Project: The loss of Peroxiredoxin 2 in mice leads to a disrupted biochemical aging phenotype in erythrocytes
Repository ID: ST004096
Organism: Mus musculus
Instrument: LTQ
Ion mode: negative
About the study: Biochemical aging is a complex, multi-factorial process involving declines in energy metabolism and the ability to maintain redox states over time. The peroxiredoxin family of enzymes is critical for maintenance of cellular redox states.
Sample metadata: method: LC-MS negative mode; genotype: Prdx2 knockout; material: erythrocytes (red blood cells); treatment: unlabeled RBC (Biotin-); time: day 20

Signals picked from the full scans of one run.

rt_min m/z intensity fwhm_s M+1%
6.38 384.6 1.2e3 3 -
6.38 411.0 1.0e3 4 -
6.39 416.4 1.9e3 4 -
6.39 307.3 1.8e3 2 -
6.39 586.4 1.5e3 3 -
6.39 476.1 1.4e3 3 -
6.39 455.7 1.3e3 7 -
6.39 561.7 1.3e3 5 -
6.39 419.6 1.2e3 3 -
6.39 461.9 1.0e3 5 -
6.40 356.1 2.4e3 3 -
6.40 276.0 2.0e3 3 -
6.40 460.1 1.9e3 3 -
6.40 467.6 1.6e3 3 -
6.40 399.8 1.5e3 5 -
6.40 474.8 1.5e3 3 -
6.40 471.6 1.4e3 3 -
6.40 308.8 1.4e3 6 -
6.40 442.1 1.3e3 3 -
6.40 396.1 1.3e3 3 -
6.40 523.6 1.2e3 3 -
6.40 787.3 1.1e3 3 -
6.40 397.1 1.0e3 3 -
6.40 508.9 1.0e3 6 -
6.40 442.9 1.6e3 4 -
6.40 439.6 1.4e3 6 -
6.40 304.4 1.3e3 3 -
6.40 554.5 1.3e3 3 -
6.40 566.1 1.3e3 5 -
6.40 322.7 1.2e3 3 -
6.40 375.6 1.1e3 4 -
6.40 424.1 1.0e3 2 -
6.41 369.7 1.8e3 3 -
6.41 435.7 1.7e3 3 -
6.41 488.6 1.7e3 5 -
6.41 458.6 1.4e3 8 -
6.41 388.6 1.4e3 3 -
6.41 352.9 1.3e3 8 -
6.41 446.6 1.2e3 8 -
6.41 384.9 1.2e3 3 -
